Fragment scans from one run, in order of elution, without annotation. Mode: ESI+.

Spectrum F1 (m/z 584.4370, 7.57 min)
M/Z;Rel. Int. [%]
84.0802;6
129.0414;2
129.1015;38
130.1024;4
169.0940;3
184.0768;2
186.1211;22
187.1231;2
208.1053;2
211.2058;4
223.0913;2
225.1038;2
225.1393;3
237.1032;2
238.1029;5
239.1205;3
243.1692;4
253.1008;2
253.1334;18
254.1430;2
260.1953;5
261.1963;2
268.2249;4
271.1899;2
281.2065;2
299.1359;4
317.2190;5
345.1417;7
400.2082;2
435.3354;4
436.3281;2
453.3508;2
454.3511;2
471.3535;2
566.4202;3
584.4374;100

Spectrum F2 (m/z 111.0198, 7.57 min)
M/Z;Rel. Int. [%]
78.9991;11
87.0057;100
88.0041;23
91.0054;25
94.0630;13
96.0095;67
97.0026;20
97.0206;12
97.1109;10
97.9995;14
99.0122;79
100.0132;18
108.0191;19

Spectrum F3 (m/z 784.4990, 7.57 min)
M/Z;Rel. Int. [%]
101.0709;9
110.1094;10
124.9994;16
135.1150;9
141.0709;10
184.0744;99
187.1114;10
216.0985;15
226.1581;14
251.1562;11
256.1383;14
270.9454;12
291.1500;10
299.0817;9
310.0328;10
339.2328;10
362.2722;9
370.2926;100
371.3025;14
388.8838;10
437.1985;14
452.9958;10
562.7393;11
603.5349;53
604.5394;20
605.1429;11
625.8171;10
652.9692;10
666.3615;12
679.3851;9
692.0785;10
751.4393;11
761.4164;11
780.5490;15
780.9219;13
782.2949;11

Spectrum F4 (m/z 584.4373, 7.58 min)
M/Z;Rel. Int. [%]
84.0818;4
85.0863;2
126.0188;2
129.1021;26
130.1039;2
147.1037;2
153.0558;3
184.0728;7
186.1219;19
186.2381;2
187.1264;4
201.1146;2
211.2019;2
243.1441;3
253.1330;7
254.1388;3
260.1908;2
307.2390;3
308.1573;2
317.2110;4
344.1825;2
348.0676;2
413.3023;2
414.1703;2
453.3444;4
522.2735;2
528.0304;2
549.4020;4
550.1398;2
550.9491;2
566.4186;4
568.3521;2
570.3505;2
576.2787;2
581.3292;2
584.4363;100

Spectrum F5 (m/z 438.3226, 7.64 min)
M/Z;Rel. Int. [%]
81.0687;5
91.0519;4
93.0688;4
95.0898;3
99.9884;4
107.0852;3
113.0929;3
123.1193;5
129.0875;7
137.1084;5
144.0990;5
149.1266;5
160.1093;4
161.1347;6
184.0742;10
186.9821;5
210.9238;4
217.1950;4
235.1122;6
235.2018;5
277.2093;4
286.0048;4
308.8925;4
318.0276;5
319.0452;5
319.1787;4
357.2195;4
367.3765;4
376.0753;6
378.9497;4
380.1582;4
383.2032;4
390.0392;5
419.6939;4
436.3064;6
438.3213;100

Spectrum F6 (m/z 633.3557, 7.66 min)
M/Z;Rel. Int. [%]
83.0514;10
120.0769;5
130.0745;6
135.1145;6
163.0002;6
164.0364;5
183.0638;14
210.2430;9
241.2873;6
279.1772;7
292.1773;7
294.1292;7
325.2110;12
331.7941;5
334.0852;5
345.1488;5
346.0629;7
359.8790;6
360.4378;6
368.2947;6
372.9030;6
386.0859;6
404.8891;11
420.3846;6
429.1265;8
431.2554;7
452.0367;6
478.3157;6
480.2329;5
482.8766;7
486.8943;6
544.2095;7
586.7991;6
591.2299;6
619.7698;6
633.3611;100

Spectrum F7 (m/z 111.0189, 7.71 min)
M/Z;Rel. Int. [%]
77.9956;47
78.9984;100
87.0010;38
88.0036;82
88.0234;51
89.0024;25
96.0046;26
97.0111;46
98.0008;30
98.0106;29
99.0163;75
100.0138;36
106.0146;24
109.0185;23

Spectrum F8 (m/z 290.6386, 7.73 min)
M/Z;Rel. Int. [%]
76.0381;24
79.0502;38
104.1026;39
118.9165;31
124.9985;27
125.9926;35
132.1018;28
133.0649;34
136.9316;84
146.9766;24
162.9440;72
168.9237;38
176.9708;32
181.0234;28
184.0633;58
195.0101;38
206.9636;35
210.0483;41
211.0573;31
212.1048;27
218.9207;36
230.9907;51
234.0367;38
235.0616;38
236.2985;30
240.1008;100
241.0847;31
243.2464;32
246.1218;39
249.0309;36
250.9238;54
254.9940;28
261.1402;42
264.1226;39
267.8951;53
278.1019;31

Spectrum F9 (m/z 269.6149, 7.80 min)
M/Z;Rel. Int. [%]
93.0692;20
107.0835;44
110.9717;27
118.9206;35
119.0861;16
120.9229;19
124.9910;22
136.0619;29
136.9307;74
136.9931;15
140.9982;19
144.1147;26
151.0336;24
151.1935;20
152.1141;24
154.9436;58
156.0465;49
160.0466;25
161.9572;40
162.9641;17
169.0533;71
178.0535;31
184.0398;20
185.0372;22
191.1782;22
192.9567;20
193.0585;22
196.9531;21
210.9639;25
227.0853;40
236.0872;100
237.0920;20
238.1023;20
245.0893;42
246.9980;23

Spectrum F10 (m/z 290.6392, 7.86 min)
M/Z;Rel. Int. [%]
80.9498;70
86.0941;41
91.0569;50
97.9899;38
104.1057;45
117.0704;76
131.0905;52
135.9256;42
136.9293;58
143.0896;70
145.0968;56
155.0912;38
162.9483;100
169.0512;36
171.0124;38
172.9554;38
180.9566;95
184.0752;38
210.9560;36
212.0006;64
216.8272;38
227.0874;61
227.8295;44
235.9949;58
236.0853;61
247.0013;52
247.9387;74
259.1408;39
259.9728;36
261.0741;47
282.1261;62
283.1356;64
289.1222;52

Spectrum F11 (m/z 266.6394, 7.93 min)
M/Z;Rel. Int. [%]
93.0691;27
104.1078;32
106.0472;19
113.0606;18
118.9185;19
124.9944;28
135.9177;16
136.9276;23
156.8859;14
158.0360;15
159.9205;14
162.9440;21
169.0536;23
172.0276;25
178.0550;45
184.0716;100
192.9568;36
205.0270;19
218.9572;15
225.0481;22
233.0920;20
234.0983;16
237.0995;20
240.0669;14
240.0963;26
243.0882;16
254.1527;28
265.1012;26

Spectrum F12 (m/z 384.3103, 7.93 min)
M/Z;Rel. Int. [%]
84.0790;4
85.0260;34
86.0315;4
121.0981;4
135.1114;3
149.1331;4
157.0466;4
171.1193;3
179.0099;4
187.1494;3
200.0327;4
200.9164;3
207.1149;3
210.9719;4
240.1009;4
257.8145;3
259.0085;4
270.0656;4
272.1525;3
273.2179;3
289.1146;4
307.8038;4
318.0321;5
321.9815;3
323.2172;4
325.2393;10
328.1765;3
342.1304;4
364.2513;3
365.2849;3
365.3166;5
368.3116;7
369.8138;5
372.7872;5
382.2471;5
384.3086;100

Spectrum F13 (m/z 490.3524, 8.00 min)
M/Z;Rel. Int. [%]
85.0270;7
86.0971;2
91.0535;2
104.1068;10
107.0824;2
117.0691;2
124.9992;5
144.0981;2
145.0487;4
159.1198;3
166.0597;3
184.0722;54
465.1990;2
476.3147;2
490.3520;100

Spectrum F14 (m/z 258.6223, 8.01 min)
M/Z;Rel. Int. [%]
92.0458;9
98.9734;8
118.9191;17
121.0134;10
136.0805;12
136.9298;100
138.9348;9
151.0105;12
154.9399;10
172.9500;28
174.8994;10
177.0098;11
187.1226;12
192.9529;18
195.0158;10
197.9146;8
198.0502;14
201.1038;13
210.9675;33
211.9742;8
217.8935;7
228.9536;12
228.9819;15
236.0177;13
236.8527;8
240.2676;11

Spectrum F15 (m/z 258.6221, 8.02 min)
M/Z;Rel. Int. [%]
98.9746;13
118.9205;40
132.9969;12
135.0799;16
136.9316;100
154.9388;63
167.0749;11
168.0649;14
174.9489;13
177.9763;7
185.0362;17
190.1090;13
192.9578;23
194.0029;18
197.0224;16
203.1079;12
206.9782;16
215.8883;18
215.9275;12
215.9889;12
227.0875;14
228.9740;8
240.9153;8
254.0044;13

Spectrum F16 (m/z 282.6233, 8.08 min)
M/Z;Rel. Int. [%]
110.9771;11
111.0794;11
117.0696;19
118.9181;26
124.0104;13
131.0858;10
136.9308;100
151.0399;14
151.9033;11
154.8267;11
154.9406;85
161.0979;10
172.9469;15
174.9429;11
179.0337;9
190.9588;16
192.9576;41
199.0378;10
209.0491;10
210.0505;10
210.9653;38
215.0330;12
228.9766;32
229.0236;14
239.2348;9
245.1987;12
249.0863;10
263.2289;14
267.0912;9
269.1538;11
272.1514;24

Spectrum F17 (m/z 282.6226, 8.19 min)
M/Z;Rel. Int. [%]
98.9731;7
104.1039;12
118.9219;20
120.9287;6
132.9928;6
136.9307;100
143.0865;8
154.9428;24
156.9358;8
158.0386;7
162.0305;8
163.0103;7
164.9443;11
167.0434;7
172.9531;18
184.0691;13
192.9561;24
198.0499;8
209.0469;9
210.9669;19
215.9827;8
217.0612;10
224.1010;7
228.9784;15
239.0786;6
239.1691;8
246.9863;11
249.0775;8
252.0027;7
259.0915;7

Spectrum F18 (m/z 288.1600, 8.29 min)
M/Z;Rel. Int. [%]
86.0955;13
104.1085;7
111.0140;9
112.9907;24
118.9187;15
125.0003;18
139.0062;7
139.0321;6
156.0203;6
158.0415;19
162.9477;12
166.0636;9
167.0513;7
180.9544;7
184.0727;82
191.1241;7
196.0119;8
198.9686;9
223.0207;6
240.0334;16
240.0973;71
247.1240;9
249.1115;8
249.1374;11
250.1217;8
258.0421;8
268.1467;33
268.8808;9
276.1530;8
277.1542;100

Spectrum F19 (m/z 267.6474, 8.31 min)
M/Z;Rel. Int. [%]
83.0858;14
86.0976;20
104.1095;31
117.9710;13
139.0303;25
141.9911;9
148.9931;17
152.0357;12
155.0445;11
162.9499;19
180.9609;24
184.0179;11
184.0723;96
184.8886;10
185.0792;21
185.1270;15
224.9961;9
227.0404;11
240.0970;100
241.1024;31
249.1397;10
251.1993;9
258.0378;11
258.1398;10

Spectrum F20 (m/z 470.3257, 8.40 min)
M/Z;Rel. Int. [%]
85.0278;16
95.0844;2
133.0998;2
144.1025;4
411.2514;3
468.2744;2
468.3685;56
470.3262;100

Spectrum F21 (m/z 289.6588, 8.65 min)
M/Z;Rel. Int. [%]
85.0986;9
104.1088;14
121.0962;7
124.9992;7
165.0223;7
169.0089;8
170.9972;6
181.0233;11
184.0727;39
185.0094;6
195.9305;8
196.9313;11
206.9249;7
209.9304;6
237.9893;15
239.0883;8
239.2736;8
240.0978;100
241.1006;8
252.9538;12
255.0119;6
256.0011;33
260.1154;9
260.1619;6
265.2516;19
269.9708;8
271.0022;8
279.1193;6
280.1342;11
281.1458;8
286.0212;8
288.1249;6
288.1455;9

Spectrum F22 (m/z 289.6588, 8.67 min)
M/Z;Rel. Int. [%]
95.0541;8
97.0279;6
106.0539;7
121.0976;8
124.9999;12
135.1230;6
138.9848;7
158.0275;6
159.0121;8
165.0208;6
165.1631;9
176.0269;8
178.9178;11
180.9547;12
184.0738;22
192.0375;9
196.9277;19
201.0193;7
220.0591;6
226.9456;6
227.9357;7
237.9885;7
240.0998;100
252.9528;11
258.0244;11
260.1535;13
265.2505;9
278.1109;8
280.1295;21
283.9636;10
286.9578;7

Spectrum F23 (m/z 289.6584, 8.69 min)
M/Z;Rel. Int. [%]
86.0919;15
104.1051;32
150.9818;11
163.1505;11
168.0426;12
174.9896;12
177.0294;14
181.9896;11
182.9843;12
184.0661;34
196.0551;12
226.9448;19
227.1408;15
227.9440;11
228.9368;10
237.9869;12
240.0960;100
242.9597;11
248.2580;10
253.0689;15
256.0037;14
259.0096;18
263.7956;12
272.9518;11
277.1609;10
278.1549;12
282.1384;12
288.0548;14
288.1393;11

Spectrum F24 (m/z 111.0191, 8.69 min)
M/Z;Rel. Int. [%]
77.9985;33
83.9957;19
84.9925;7
87.0028;34
88.0032;100
88.9938;7
89.0126;6
93.0009;7
96.0095;18
97.0087;41
99.0158;10
99.0670;10
100.0121;11
109.0176;9

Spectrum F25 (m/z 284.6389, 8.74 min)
M/Z;Rel. Int. [%]
91.0521;12
97.0668;11
104.9958;12
118.9191;100
126.0024;14
136.9302;88
137.9637;14
140.9248;14
152.0528;12
154.9382;27
155.0044;17
158.0122;10
192.9557;24
195.0174;12
199.0269;9
200.8681;23
210.9661;13
211.0746;19
211.1992;14
213.0931;10
220.9582;14
225.0764;9
228.9748;17
232.9371;11
239.1019;9
243.0880;9
261.8985;10
265.1516;15

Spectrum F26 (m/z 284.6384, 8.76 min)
M/Z;Rel. Int. [%]
76.0408;36
99.0755;15
111.1147;17
116.9812;19
118.9196;46
136.9291;100
154.9202;19
154.9458;29
156.9478;18
170.9545;17
192.9576;55
194.9612;14
197.9521;17
200.9945;11
211.2032;38
215.0638;13
218.8502;19
226.1060;17
228.8949;22
230.1666;28
231.8807;16
231.8980;20
246.9449;22
247.0345;10
261.8925;22
261.9377;22
267.1618;21
273.9792;14
277.0554;16
280.8768;12

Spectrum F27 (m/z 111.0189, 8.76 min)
M/Z;Rel. Int. [%]
77.9981;65
78.9978;58
79.0989;7
79.9961;15
84.9921;14
87.0027;63
87.0510;12
88.0035;56
88.0220;28
89.0031;36
91.0097;17
92.9826;18
96.0096;25
97.0085;100
98.0003;37
99.0130;76
100.0113;73
100.0282;16
101.0112;22
109.0179;34

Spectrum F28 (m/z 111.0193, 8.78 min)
M/Z;Rel. Int. [%]
77.9980;66
78.9980;78
82.9954;16
83.9942;19
87.0022;91
88.0039;100
90.0078;37
90.9477;17
91.0102;24
92.9992;16
97.0070;28
98.0173;23
98.9950;21
99.0107;82
100.0105;70
100.9996;19
106.0292;20
109.0083;21

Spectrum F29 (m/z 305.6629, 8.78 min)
M/Z;Rel. Int. [%]
104.1078;57
109.0947;19
118.9171;47
132.0948;18
135.1097;27
136.9303;48
137.0916;20
148.1219;19
158.0344;41
162.9458;27
172.9499;24
179.0452;16
180.9550;20
184.0716;100
188.0448;21
196.0097;31
201.0543;19
206.0578;17
208.0052;19
211.0950;22
212.2343;18
216.9823;32
240.1009;48
241.9367;17
263.1231;19
283.1356;22
284.1544;19

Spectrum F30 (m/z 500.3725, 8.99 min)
M/Z;Rel. Int. [%]
81.0682;2
85.0275;12
91.0527;4
98.9846;3
101.0630;2
131.0785;3
133.1041;3
136.9290;2
145.1033;3
155.1821;3
161.0893;3
161.1326;3
164.0062;4
175.1428;4
184.0493;3
185.0787;3
186.0833;3
199.1452;2
212.9388;2
236.0413;2
238.0369;2
259.2047;3
301.1391;3
310.9242;3
319.1781;3
364.1652;3
390.6544;3
391.7527;3
408.9534;4
421.2188;3
444.2449;2
451.7336;2
473.5434;3
490.2719;2
498.3983;4
500.3724;100

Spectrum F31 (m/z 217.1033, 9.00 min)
M/Z;Rel. Int. [%]
98.9746;7
133.9318;13
161.0495;5
162.0001;6
164.0901;9
166.1071;8
173.9814;3
174.9587;10
174.9897;4
208.0562;8
209.9713;5
217.1044;100

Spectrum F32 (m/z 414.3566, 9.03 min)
M/Z;Rel. Int. [%]
79.0519;2
85.0274;11
85.0975;2
123.1121;2
124.9986;3
132.0037;2
136.9278;3
136.9997;2
144.0989;5
145.1039;3
154.9356;2
162.9447;2
168.9873;2
184.0708;13
189.0026;3
210.0904;2
240.1113;3
268.9501;2
278.0525;2
281.0935;2
337.2014;6
339.2153;3
346.9308;2
355.2880;5
356.3180;2
362.2554;3
362.7645;3
371.1621;7
371.2542;4
371.7677;9
372.1673;4
375.4211;2
380.2750;5
407.2546;2
412.7767;4
414.3556;100

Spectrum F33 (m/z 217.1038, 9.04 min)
M/Z;Rel. Int. [%]
90.9718;6
123.1127;4
133.9340;12
135.9265;5
142.9532;5
144.1050;7
151.9355;8
152.9412;5
158.0091;7
174.9590;6
175.9919;8
176.9128;6
176.9545;7
177.0117;4
192.9740;9
193.9915;4
200.9573;8
217.1023;100

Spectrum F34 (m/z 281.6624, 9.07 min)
M/Z;Rel. Int. [%]
83.0860;16
86.0987;12
97.0988;14
105.0965;12
125.0049;12
136.9269;10
149.0254;24
174.9014;21
178.9463;9
180.9378;12
181.0272;9
184.0713;100
188.8587;14
198.9111;10
198.9692;8
200.8620;10
206.9712;12
213.0559;11
218.8674;12
226.9408;12
231.9661;10
235.0884;14
240.0315;10
240.0982;97
241.0996;11
241.8819;9
251.9589;11
257.9531;10
259.8937;8
261.0645;14
261.1264;17
264.2382;9
265.2538;9

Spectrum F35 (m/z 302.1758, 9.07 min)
M/Z;Rel. Int. [%]
84.9657;10
112.9893;10
136.9372;14
154.9362;10
155.9748;12
161.0605;10
162.9040;9
166.0634;18
170.1074;11
174.8978;8
180.9586;10
181.0244;25
184.0740;37
194.9840;10
212.1281;9
212.2340;9
230.9470;13
240.1006;62
243.0526;10
249.1184;11
263.1180;11
282.1653;100
290.8748;10
290.9982;9
291.1696;70
296.1595;11
300.1783;11
300.2863;9

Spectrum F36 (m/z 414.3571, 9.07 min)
M/Z;Rel. Int. [%]
85.0270;22
123.1206;2
144.1062;2
160.1370;2
163.1093;3
181.0219;3
184.0754;7
221.8849;3
235.2083;3
261.8467;3
262.0807;3
265.2567;3
270.9503;3
273.1454;2
288.0123;3
288.0584;2
302.0663;3
307.9855;4
337.2045;12
341.2361;4
355.2870;3
364.1519;5
365.0972;2
371.2610;6
371.7569;2
374.1369;4
376.7105;3
376.9542;2
380.2728;4
394.1722;4
396.1241;3
412.0895;6
412.1234;4
412.2343;2
412.7819;4
414.3562;100

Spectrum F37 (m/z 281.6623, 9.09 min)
M/Z;Rel. Int. [%]
86.0947;15
125.0012;26
140.0010;13
146.0588;14
149.0331;15
154.9915;13
156.8902;20
162.9489;22
166.8701;12
169.9737;14
171.9460;11
174.8981;23
180.9598;11
184.0712;49
184.9347;13
192.9090;13
213.1238;13
215.9231;10
221.1547;13
227.8841;11
240.0707;13
240.0983;100
246.9908;16
258.0429;12
259.8951;17
263.2248;12
280.1093;13
280.1482;30

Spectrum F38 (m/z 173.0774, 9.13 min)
M/Z;Rel. Int. [%]
90.9007;6
116.0669;6
116.8630;7
128.9493;6
131.9273;20
131.9501;5
132.8880;6
132.9557;4
133.9296;5
149.9429;13
151.9351;5
159.9377;5
165.9639;5
173.0772;100

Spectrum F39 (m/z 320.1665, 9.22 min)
M/Z;Rel. Int. [%]
81.0692;26
106.0464;12
118.9207;15
131.0032;16
147.0207;19
156.9176;10
159.0302;13
162.9475;18
166.0657;13
184.0728;87
208.0061;12
209.9422;15
210.9718;27
214.9665;10
224.9577;12
231.9318;10
236.9787;13
237.9948;13
240.0320;20
240.1074;14
241.9224;12
245.2211;10
250.9966;11
259.9962;12
282.1620;34
287.0189;11
291.1690;100
299.6748;14
307.6672;10
309.1611;28
311.1765;14
312.0084;10
314.0226;30
316.0112;11
318.1900;19
318.3011;10

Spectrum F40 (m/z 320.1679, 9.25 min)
M/Z;Rel. Int. [%]
79.0535;15
81.0685;14
95.0834;11
136.9310;12
141.0341;17
153.9622;11
154.9397;16
164.9421;11
175.0188;15
180.9542;10
184.0720;30
192.9574;28
213.8648;12
214.9608;16
215.9255;10
220.9849;17
224.9579;11
226.0841;20
228.9798;10
232.9849;10
240.0949;24
259.0002;11
260.9566;10
263.1626;15
270.0164;11
281.9255;14
284.0146;11
291.1666;100
293.9667;18
309.1598;20
311.1784;12
312.0180;10
314.0338;17
316.0245;14
318.2959;12

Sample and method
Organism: Mus musculus
MS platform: Bruker impact HD (Q-TOF)
Study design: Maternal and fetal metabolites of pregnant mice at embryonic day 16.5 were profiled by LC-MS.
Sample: time: embryonic day 16.5
Study: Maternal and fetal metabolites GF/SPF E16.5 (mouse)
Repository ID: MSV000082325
